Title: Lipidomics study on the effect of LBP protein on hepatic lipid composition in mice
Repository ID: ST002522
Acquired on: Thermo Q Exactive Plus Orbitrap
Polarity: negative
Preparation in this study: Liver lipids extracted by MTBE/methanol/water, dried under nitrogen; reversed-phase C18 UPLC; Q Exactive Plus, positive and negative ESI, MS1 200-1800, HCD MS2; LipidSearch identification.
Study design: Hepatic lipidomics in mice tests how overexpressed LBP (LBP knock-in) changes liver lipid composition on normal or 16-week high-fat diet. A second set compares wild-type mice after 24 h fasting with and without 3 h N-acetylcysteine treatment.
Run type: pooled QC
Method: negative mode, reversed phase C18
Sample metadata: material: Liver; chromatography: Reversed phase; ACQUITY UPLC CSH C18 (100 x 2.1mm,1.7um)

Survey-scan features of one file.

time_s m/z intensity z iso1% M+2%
937 239.901 1.2e5 - - -
937 1371.926 1.1e5 1 102 55
937 266.762 1.1e5 - - -
937 219.843 1.1e5 - - -
937 380.712 9.3e4 - - -
937 229.872 9.2e4 - - -
937 207.835 8.7e4 - - -
937 1461.973 8.5e4 1 84 40
937 494.103 8.2e4 - - -
937 306.917 8.0e4 - - -
937 257.817 7.9e4 - - -
937 208.063 7.6e4 - - -
939 254.773 1.7e5 - - -
939 377.083 1.1e5 - - -
939 298.853 1.1e5 - - -
939 469.018 9.9e4 - - -
939 358.698 9.8e4 - - -
939 205.838 8.0e4 - - -
940 1397.941 9.9e5 1 86 42
940 223.026 3.6e5 - - -
940 1419.923 2.3e5 1 78 -
940 1513.926 2.0e5 1 94 37
940 239.058 1.6e5 - - -
940 313.076 1.4e5 - - -
940 1581.916 7.6e4 - - -
941 1445.938 1.0e6 1 87 -
943 763.571 8.1e4 - - -
943 1607.929 7.9e4 - - -
944 1539.941 3.1e5 1 107 -
944 215.018 1.8e5 - - -
944 1549.892 1.4e5 1 75 -
944 711.977 1.1e5 - - -
944 724.678 8.9e4 - - -
944 1487.920 8.5e4 1 82 -
945 362.492 4.0e5 2 42 -
945 362.743 3.4e5 - - -
945 1450.185 1.9e5 - - -
945 1449.755 1.7e5 - - -
945 362.507 1.4e5 2 42 -
945 362.758 1.2e5 - - -
945 1452.190 8.1e4 - - -
947 724.483 5.6e5 2 89 -
947 946.784 1.2e5 1 91 41
947 1533.922 1.0e5 1 77 67
948 831.454 1.1e5 1 39 -
950 737.992 1.9e5 1 20 -
950 833.469 1.4e5 1 36 -
951 1497.968 8.3e5 1 96 -
952 223.026 2.1e5 - - -
952 1565.957 1.4e5 1 91 38
952 241.143 9.1e4 - - -
954 1502.001 5.2e5 1 89 47
954 1437.972 3.4e5 1 101 45
954 737.490 2.0e5 - - -
954 1411.959 1.6e5 1 79 36
954 1523.983 1.0e5 1 91 91
954 229.935 8.7e4 - - -
955 919.739 1.4e5 1 73 -
955 377.083 9.6e4 - - -
956 810.707 6.0e5 - - -
956 1463.989 3.0e5 1 85 37
956 902.642 2.7e5 - - -
956 242.942 1.5e5 - - -
958 352.705 7.9e5 - - -
958 262.767 6.6e5 - - -
958 354.702 6.3e5 1 8 61
958 260.770 5.9e5 - - -
958 276.797 4.7e5 - - -
958 264.765 4.4e5 - - -
958 316.946 3.0e5 - - -
958 446.637 2.9e5 - - -
958 248.959 2.9e5 - - -
958 837.726 2.8e5 1 75 -
958 836.722 2.8e5 - - -
958 211.881 2.8e5 - - -
958 207.835 2.7e5 - - -
958 205.838 2.6e5 - - -
958 394.888 2.0e5 - - -
958 448.636 1.9e5 - - -
958 367.904 1.7e5 1 16 -
958 333.133 1.6e5 - - -
958 384.933 1.6e5 - - -
958 378.916 1.4e5 - - -
958 256.953 1.4e5 - - -
958 310.929 1.3e5 - - -
958 266.762 1.3e5 - - -
958 326.901 1.2e5 - - -
958 380.711 1.1e5 - - -
958 452.920 9.6e4 - - -
958 209.832 8.9e4 - - -
958 221.840 8.4e4 - - -
958 358.698 8.1e4 - - -
959 299.917 1.3e5 - - -
959 494.102 1.2e5 - - -
959 492.106 1.1e5 - - -
959 219.843 1.0e5 - - -
959 252.776 9.6e4 - - -
961 1373.940 1.4e5 1 111 41
961 257.817 8.8e4 - - -
963 1399.956 7.8e5 1 81 41
963 223.026 2.9e5 - - -
963 1541.956 1.6e5 1 80 46
963 239.058 1.3e5 - - -
963 313.076 1.2e5 - - -
964 1188.855 3.1e5 2 156 -
964 1201.862 2.4e5 2 147 -
964 1163.848 2.0e5 2 112 -
964 232.930 1.7e5 1 20 -
964 362.996 1.6e5 2 41 -
964 301.541 1.4e5 - - -
964 363.247 1.4e5 - - -
964 1175.847 1.0e5 2 148 -
966 1499.984 4.0e5 1 102 -
966 712.482 3.3e5 2 88 -
967 738.498 7.7e5 2 84 -
967 1151.846 2.2e5 2 114 -
967 699.474 8.0e4 2 81 -
969 499.361 5.8e5 - - -
969 485.345 2.3e5 1 33 -
969 1504.016 2.0e5 1 92 44
969 1178.361 1.6e5 - - -
969 457.314 1.3e5 1 24 -
970 1177.858 2.3e5 - - -
970 822.751 1.3e5 - - -
971 1000.830 4.0e5 1 81 28
971 751.506 9.5e4 2 103 -
971 849.769 8.6e4 - - -
971 1439.988 8.2e4 1 86 -
973 974.813 6.5e5 1 81 30
973 223.026 3.7e5 - - -
973 239.058 1.7e5 - - -
973 723.475 1.2e5 2 98 -
973 1466.004 1.0e5 1 87 66
973 1191.369 8.7e4 - - -
974 823.678 1.5e5 - - -
976 849.693 8.8e5 1 59 21
976 875.709 3.1e5 1 63 -
976 256.953 1.6e5 - - -
976 262.878 1.1e5 - - -
976 384.933 9.8e4 - - -
976 226.964 9.3e4 - - -
976 310.929 8.2e4 - - -
976 361.161 7.7e4 - - -
977 262.767 5.9e5 1 7 -
977 276.797 1.9e5 - - -
977 505.329 1.6e5 - - -
977 211.881 1.5e5 - - -
977 266.762 1.2e5 - - -
977 951.814 1.1e5 - - -
978 763.605 5.9e5 1 51 15
978 737.590 1.4e5 - - -
978 805.618 1.2e5 1 68 32
978 1375.956 1.1e5 1 83 -
980 207.835 3.5e5 - - -
980 1423.954 2.7e5 1 79 -
980 988.829 2.5e5 1 78 25
980 789.621 1.6e5 1 56 -
980 494.103 1.5e5 - - -
980 255.820 1.4e5 - - -
980 257.817 1.4e5 - - -
980 492.106 1.4e5 - - -
981 713.490 8.5e5 2 76 -
981 349.872 6.3e5 - - -
981 726.497 5.7e5 2 78 -
981 700.482 4.6e5 2 78 -
981 1480.017 4.6e5 1 78 48
981 260.770 4.5e5 - - -
981 205.838 3.8e5 - - -
981 264.765 3.4e5 - - -
981 223.026 3.0e5 - - -
981 1165.862 2.6e5 2 141 -
981 1152.856 2.5e5 2 149 -
981 1178.869 2.3e5 2 96 -
981 239.058 1.6e5 - - -
981 586.685 1.5e5 - - -
981 1191.875 1.4e5 2 101 -
981 209.832 1.3e5 - - -
981 1139.849 1.0e5 2 147 -
981 221.887 9.7e4 - - -
981 252.776 8.8e4 - - -
981 254.773 7.8e4 - - -
981 224.802 7.6e4 - - -
983 874.782 6.4e5 1 61 17
983 962.813 4.4e5 - - -
983 900.798 3.6e5 1 60 -
983 739.506 3.4e5 2 92 -
983 926.813 2.4e5 1 68 -
983 964.819 1.1e5 - - -
983 219.890 8.9e4 - - -
983 752.513 7.5e4 2 71 -
984 341.107 1.1e5 - - -
987 901.725 1.6e5 1 71 27
988 223.026 4.0e5 - - -
988 239.058 1.6e5 - - -
988 313.076 1.2e5 - - -
989 899.730 1.2e5 1 68 -
991 1121.914 1.0e5 1 81 -
992 1095.899 2.1e5 1 69 30
992 949.745 1.7e5 - - -
993 701.490 4.7e5 2 90 -
